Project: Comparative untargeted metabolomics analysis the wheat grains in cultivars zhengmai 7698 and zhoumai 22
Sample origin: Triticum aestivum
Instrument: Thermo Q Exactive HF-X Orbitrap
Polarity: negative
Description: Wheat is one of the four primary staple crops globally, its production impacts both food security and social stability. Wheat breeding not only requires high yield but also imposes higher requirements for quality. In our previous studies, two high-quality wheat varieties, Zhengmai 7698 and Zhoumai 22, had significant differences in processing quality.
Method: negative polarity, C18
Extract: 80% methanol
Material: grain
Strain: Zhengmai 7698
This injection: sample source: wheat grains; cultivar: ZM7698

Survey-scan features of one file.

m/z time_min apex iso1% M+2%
709.1524 4.75 7.2e6 29 9
683.1575 4.75 6.3e6 26 30
724.1168 4.75 3.3e6 39 -
723.1697 4.75 1.8e6 32 -
729.1637 4.75 1.5e6 45 41
467.1407 4.75 1.3e6 - -
976.2950 4.75 1.2e6 41 -
333.0808 4.75 1.2e6 - -
807.1816 4.75 1.0e6 - -
331.0671 4.76 6.9e6 15 -
267.0734 4.76 6.2e6 11 -
265.0930 4.76 5.3e6 10 -
715.2299 4.76 4.9e6 30 7
679.1180 4.76 3.5e6 28 15
755.1581 4.76 3.3e6 25 -
891.2995 4.76 2.5e6 49 -
151.0252 4.76 2.4e6 - -
688.1952 4.76 2.3e6 43 -
715.1681 4.76 2.2e6 34 -
777.1399 4.76 2.1e6 26 -
829.1623 4.76 1.7e6 35 -
625.4714 4.76 1.7e6 - -
741.2462 4.76 1.6e6 36 -
383.1195 4.76 1.6e6 - -
156.2992 4.76 1.5e6 - -
855.2388 4.76 1.2e6 33 -
425.1302 4.76 1.2e6 - -
156.3034 4.76 1.2e6 - -
737.2138 4.76 1.2e6 41 -
909.2740 4.76 1.1e6 - -
757.2408 4.76 1.1e6 - -
869.2585 4.76 1.1e6 - -
799.2539 4.76 1.1e6 - -
625.4850 4.77 3.0e6 - -
493.1204 4.77 1.3e6 - -
139.0028 4.77 1.2e6 - -
131.0339 4.78 2.8e6 - -
691.1864 4.80 6.5e6 30 -
509.1512 4.80 6.3e6 23 6
531.1337 4.80 3.3e6 24 -
1281.4151 4.80 2.6e6 59 25
115.0389 4.80 2.2e6 - -
499.1227 4.80 2.2e6 25 32
713.1693 4.80 1.4e6 26 -
417.1401 4.80 1.4e6 - -
817.2628 4.80 1.2e6 - -
223.0645 4.80 1.2e6 - -
1303.3968 4.80 1.1e6 55 -
345.0939 4.81 6.3e6 17 -
413.1666 4.81 2.3e6 23 -
359.1097 4.81 2.3e6 - -
791.1854 4.81 2.2e6 34 -
677.1911 4.81 2.0e6 24 -
232.0824 4.81 1.5e6 - -
493.1565 4.82 4.3e6 24 -
173.0448 4.82 3.1e6 - -
459.1723 4.82 2.4e6 26 -
449.1423 4.82 1.2e6 - -
385.1165 4.82 1.1e6 - -
299.0775 4.83 1.3e6 - -
173.0812 4.84 2.2e6 - -
397.1354 4.85 2.3e6 14 -
141.0184 4.85 1.3e6 - -
440.0814 4.86 3.9e6 16 -
485.1879 4.86 3.7e6 23 -
439.1825 4.86 3.0e6 19 -
317.0702 4.86 2.8e6 16 -
316.1039 4.86 1.1e6 - -
296.0998 4.86 1.0e6 - -
249.0616 4.87 1.3e6 - -
144.9909 4.88 2.5e6 - -
164.9266 4.88 1.2e6 - -
323.1350 4.89 3.2e6 13 -
175.0606 4.90 7.4e6 8 -
363.0914 4.90 5.3e6 12 -
277.0599 4.90 3.4e6 14 38
341.0917 4.90 3.1e6 14 -
225.0404 4.90 2.5e6 12 -
355.0764 4.90 1.8e6 - -
331.1152 4.90 1.3e6 - -
431.0786 4.90 1.1e6 - -
123.0077 4.91 1.7e6 - -
117.0546 4.92 1.9e6 - -
222.0770 4.92 1.1e6 - -
242.9435 4.93 2.5e6 - -
335.1352 4.94 2.1e6 15 -
367.1249 4.96 6.4e6 16 -
282.9898 4.96 3.3e6 13 -
225.0879 4.96 1.5e6 - -
535.1699 4.96 1.3e6 22 -
212.0562 4.97 2.2e6 - -
331.1038 4.97 1.7e6 - -
352.0890 4.97 1.2e6 - -
309.1196 4.98 6.9e6 13 -
315.0726 4.98 5.8e6 13 -
769.2419 4.98 5.7e6 34 -
116.9274 4.98 3.9e6 - -
491.1414 4.98 2.9e6 26 -
198.0768 4.98 1.4e6 - -
395.0655 4.98 1.2e6 - -
411.1514 4.98 1.2e6 - -
377.1079 4.98 1.1e6 - -
351.1308 4.98 1.1e6 - -
142.9952 5.00 1.5e6 - -
300.1104 5.02 5.2e6 15 -
343.1159 5.02 5.0e6 15 -
329.0882 5.02 3.1e6 15 -
294.0300 5.02 2.7e6 - -
521.1518 5.02 2.3e6 22 -
494.1414 5.02 1.8e6 - -
365.0982 5.02 1.5e6 - -
389.1218 5.02 1.4e6 - -
147.0443 5.02 1.2e6 - -
322.0926 5.02 1.2e6 - -
300.0469 5.02 1.2e6 - -
385.0828 5.03 3.1e6 17 -
441.1619 5.03 2.0e6 19 -
386.1093 5.03 1.1e6 - -
419.1685 5.03 1.0e6 - -
196.0611 5.04 3.8e6 - -
382.1008 5.04 3.7e6 16 -
357.0896 5.04 1.9e6 - -
139.0028 5.04 1.2e6 - -
629.1709 5.05 3.7e6 28 -
448.1441 5.05 3.4e6 18 -
675.1765 5.05 2.6e6 30 -
146.0814 5.06 5.3e6 - -
276.0622 5.06 1.8e6 - -
335.0776 5.06 1.7e6 - -
240.0853 5.06 1.6e6 - -
459.1968 5.06 1.4e6 - -
302.0562 5.06 1.1e6 - -
221.0040 5.06 1.1e6 - -
523.2931 5.07 4.7e6 34 -
666.1902 5.07 3.1e6 29 -
472.1455 5.07 2.4e6 - -
354.0785 5.07 2.2e6 - -
403.1251 5.07 1.7e6 - -
398.1095 5.07 1.0e6 - -
308.0729 5.07 1.0e6 - -
387.1149 5.08 6.2e6 17 -
153.0187 5.08 5.0e6 9 -
347.0964 5.08 2.7e6 15 -
577.1780 5.08 2.6e6 24 -
715.2317 5.08 2.0e6 30 -
249.1246 5.08 1.9e6 - -
342.1122 5.08 1.8e6 - -
681.2263 5.08 1.6e6 25 -
109.0284 5.08 1.3e6 - -
359.0660 5.08 1.1e6 - -
366.1058 5.09 5.8e6 18 -
184.0610 5.09 3.6e6 - -
343.1037 5.09 1.7e6 - -
299.0808 5.09 1.5e6 - -
236.0565 5.09 1.3e6 - -
221.9466 5.09 1.3e6 - -
252.0128 5.10 3.2e6 - -
449.1286 5.10 2.0e6 - -
353.0993 5.11 4.3e6 16 -
549.1673 5.11 3.6e6 - -
206.0457 5.11 3.5e6 - -
651.2158 5.11 3.3e6 36 -
637.1996 5.11 2.3e6 - -
189.0763 5.11 2.2e6 - -
493.0643 5.11 2.0e6 - -
146.0239 5.11 1.7e6 - -
779.1879 5.11 1.2e6 - -
211.0610 5.12 6.4e6 11 -
197.0452 5.12 2.8e6 - -
381.2147 5.13 6.4e6 19 -
291.1466 5.13 4.4e6 16 -
233.1030 5.13 3.1e6 - -
355.1042 5.13 2.5e6 - -
379.1614 5.13 1.5e6 - -
316.9481 5.13 1.4e6 - -
119.0491 5.13 1.2e6 - -
379.1252 5.14 5.9e6 15 -
503.1622 5.14 5.5e6 38 -
311.0809 5.14 5.5e6 11 -
621.2044 5.14 4.0e6 27 -
248.9606 5.14 2.9e6 - -
323.0985 5.14 1.9e6 - -
232.0826 5.14 1.6e6 - -
716.3235 5.14 1.4e6 - -
543.1505 5.14 1.3e6 - -
258.0985 5.14 1.2e6 - -
241.0718 5.15 8.2e6 11 -
488.1412 5.15 4.5e6 21 -
507.1723 5.15 3.9e6 21 -
289.1197 5.15 2.4e6 - -
187.0607 5.15 1.6e6 - -
373.1019 5.15 1.5e6 - -
621.1662 5.15 1.3e6 - -
369.1315 5.15 1.3e6 - -
194.0455 5.15 1.1e6 - -
392.0663 5.15 1.1e6 - -
487.1469 5.15 1.1e6 - -
389.1458 5.15 1.0e6 - -
572.1241 5.16 5.5e6 22 -
801.2473 5.16 3.5e6 36 -
134.0238 5.16 2.8e6 - -
307.1302 5.16 2.3e6 - -
381.1771 5.16 1.8e6 - -
321.1563 5.16 1.3e6 - -
640.1118 5.16 1.2e6 - -
526.1182 5.16 1.1e6 - -
271.1091 5.16 1.0e6 - -
517.1566 5.17 6.9e6 - -
474.1193 5.17 3.5e6 16 -
225.0387 5.17 1.7e6 - -
134.0462 5.17 1.5e6 - -
261.1346 5.17 1.4e6 - -
371.1349 5.17 1.4e6 - -
352.1043 5.17 1.2e6 - -
413.2048 5.17 1.1e6 - -
423.0915 5.18 2.0e6 - -
247.1187 5.18 1.7e6 - -
149.0236 5.18 1.4e6 - -
226.9869 5.18 1.2e6 - -
472.1034 5.19 2.9e6 40 -
293.1244 5.19 2.5e6 - -
185.0453 5.19 1.7e6 - -
457.1720 5.19 1.5e6 - -
183.0296 5.19 1.3e6 - -
382.0752 5.19 1.0e6 - -
210.0404 5.20 5.7e6 10 -
360.0935 5.20 5.2e6 15 -
409.0764 5.20 3.3e6 - -
227.1399 5.20 2.7e6 - -
187.1083 5.20 1.5e6 - -
159.0655 5.20 1.1e6 - -
730.2093 5.20 1.0e6 - -
351.1199 5.21 6.9e6 18 -
409.1358 5.21 3.7e6 - -
475.1459 5.21 2.5e6 - -
275.1515 5.21 2.4e6 - -
725.1939 5.21 2.4e6 38 -
287.0354 5.21 2.0e6 - -
507.0736 5.21 2.0e6 - -
429.1047 5.21 2.0e6 - -
557.2092 5.21 1.6e6 - -
170.0452 5.21 1.5e6 - -
377.0862 5.21 1.4e6 - -
392.1501 5.21 1.3e6 - -
327.1083 5.21 1.3e6 - -
459.1880 5.21 1.2e6 - -
335.1727 5.22 3.6e6 - -
485.0920 5.22 2.9e6 - -
196.0247 5.22 2.1e6 - -
381.0808 5.22 1.9e6 - -
297.0981 5.22 1.9e6 - -
565.1285 5.22 1.7e6 - -
227.1035 5.22 1.5e6 - -
152.0344 5.22 1.3e6 - -
626.1737 5.22 1.2e6 - -
373.1145 5.22 1.2e6 - -
217.0131 5.22 1.1e6 - -
139.0022 5.22 1.0e6 - -
443.1927 5.23 7.5e6 25 -
261.0414 5.23 6.3e6 11 29
217.1079 5.23 6.1e6 10 -
333.0407 5.23 4.8e6 14 -
305.1614 5.23 4.3e6 18 -
367.1036 5.23 4.3e6 20 -
293.0525 5.23 3.2e6 - -
199.0609 5.23 2.4e6 - -
491.1245 5.23 2.3e6 - -
545.1995 5.23 1.8e6 - -
204.0796 5.23 1.7e6 - -
159.0919 5.23 1.6e6 - -
199.0021 5.23 1.5e6 - -
186.0555 5.23 1.2e6 - -
267.0877 5.23 1.1e6 - -
317.0628 5.23 1.0e6 - -
171.0114 5.24 7.1e6 - -
534.1470 5.24 6.0e6 25 -
655.2274 5.24 5.8e6 40 -
407.1727 5.24 5.2e6 27 -
503.1412 5.24 4.1e6 - -
451.1373 5.24 3.9e6 21 -
130.0652 5.24 3.3e6 - -
469.0966 5.24 3.2e6 21 -
665.1581 5.24 2.8e6 23 -
249.0880 5.24 2.6e6 - -
215.0922 5.24 2.4e6 - -
597.2201 5.24 1.6e6 - -
255.0873 5.24 1.5e6 - -
723.2116 5.24 1.4e6 - -
235.0038 5.24 1.4e6 - -
881.3003 5.24 1.3e6 - -
157.0762 5.24 1.3e6 - -
711.2620 5.24 1.2e6 - -
643.1773 5.24 1.2e6 - -
227.0925 5.24 1.2e6 - -
267.0724 5.24 1.1e6 - -
337.1507 5.24 1.1e6 - -
349.1881 5.24 1.1e6 - -
949.2843 5.24 1.1e6 - -
525.1229 5.24 1.1e6 - -
137.0598 5.24 1.0e6 - -
357.1201 5.24 1.0e6 - -
549.2066 5.25 5.5e6 31 -
447.1875 5.25 5.0e6 19 -
423.1514 5.25 4.8e6 20 -
175.0605 5.25 4.6e6 - -
445.1356 5.25 4.6e6 21 -
243.0511 5.25 2.6e6 - -
519.1734 5.25 2.6e6 - -
679.2104 5.25 2.2e6 - -
695.2686 5.25 2.1e6 - -
547.1675 5.25 2.0e6 - -
222.9832 5.25 1.6e6 - -
551.1775 5.25 1.5e6 - -
335.1263 5.25 1.4e6 - -
381.0951 5.25 1.3e6 - -
527.1548 5.25 1.2e6 - -
401.0280 5.25 1.2e6 - -
487.1134 5.25 1.1e6 - -
450.1261 5.25 1.1e6 - -
421.1721 5.25 1.0e6 - -
181.0500 5.26 4.2e6 - -
116.0706 5.26 3.5e6 - -
219.1235 5.26 2.6e6 - -
559.1674 5.26 2.5e6 27 -
407.0452 5.26 2.1e6 - -
451.2565 5.26 1.9e6 - -
191.0127 5.26 1.7e6 - -
251.0926 5.26 1.7e6 - -
463.1456 5.26 1.6e6 - -
513.1826 5.26 1.6e6 - -
315.1453 5.26 1.6e6 - -
431.1202 5.26 1.6e6 - -
265.0361 5.26 1.5e6 - -
134.0363 5.26 1.4e6 - -
224.0539 5.26 1.3e6 - -
800.3150 5.26 1.1e6 - -
473.1309 5.26 1.1e6 - -
524.1996 5.26 1.1e6 - -
162.0315 5.26 1.1e6 - -
453.1619 5.26 1.1e6 - -
451.2194 5.26 1.0e6 - -
489.1620 5.27 5.2e6 26 -
144.0657 5.27 2.7e6 - -
449.1457 5.27 2.7e6 26 -
555.1732 5.27 2.7e6 28 -
249.0406 5.27 2.0e6 - -
301.1295 5.27 2.0e6 - -
120.9896 5.27 1.8e6 - -
158.9865 5.27 1.7e6 - -
465.1436 5.27 1.5e6 - -
585.1825 5.27 1.5e6 - -
345.1177 5.27 1.3e6 - -
405.1019 5.27 1.2e6 - -
602.1509 5.27 1.1e6 - -
305.0703 5.28 6.5e6 18 -
293.1007 5.28 3.2e6 - -
452.2198 5.28 2.8e6 - -
400.1252 5.28 2.2e6 - -
525.1617 5.28 2.0e6 - -
167.0316 5.28 1.5e6 - -
171.0656 5.28 1.4e6 - -
327.0523 5.28 1.4e6 - -
163.0010 5.28 1.3e6 - -
190.0500 5.28 1.3e6 - -
467.1591 5.28 1.2e6 - -
789.2134 5.29 1.8e6 - -
333.1570 5.29 1.7e6 - -
591.2664 5.29 1.5e6 - -
166.9954 5.29 1.5e6 - -
755.1822 5.29 1.4e6 - -
459.1116 5.29 1.3e6 - -
514.1835 5.29 1.2e6 - -
433.1735 5.29 1.1e6 - -
265.0719 5.30 4.0e6 - -
303.1460 5.30 3.9e6 - -
325.0952 5.30 3.2e6 - -
182.0453 5.30 2.6e6 - -
200.9974 5.30 2.2e6 - -
289.1660 5.30 2.0e6 - -
190.0544 5.30 1.1e6 - -
743.1839 5.30 1.1e6 - -
250.0335 5.31 2.4e6 - -
495.1182 5.31 2.2e6 - -
319.1765 5.31 2.1e6 - -
123.0315 5.31 1.9e6 - -
118.9915 5.31 1.8e6 - -
204.0273 5.31 1.3e6 - -
901.2417 5.31 1.3e6 - -
272.0156 5.31 1.3e6 - -
369.1207 5.31 1.1e6 - -
165.0550 5.32 5.0e6 - -
485.2039 5.32 4.3e6 23 -
117.0547 5.32 4.3e6 - -
167.0346 5.32 4.0e6 - -
207.1023 5.32 2.8e6 - -
177.0915 5.32 1.6e6 - -
721.0979 5.32 1.1e6 - -
244.0286 5.33 4.9e6 - -
713.1736 5.33 4.6e6 41 -
699.1169 5.33 4.4e6 31 -
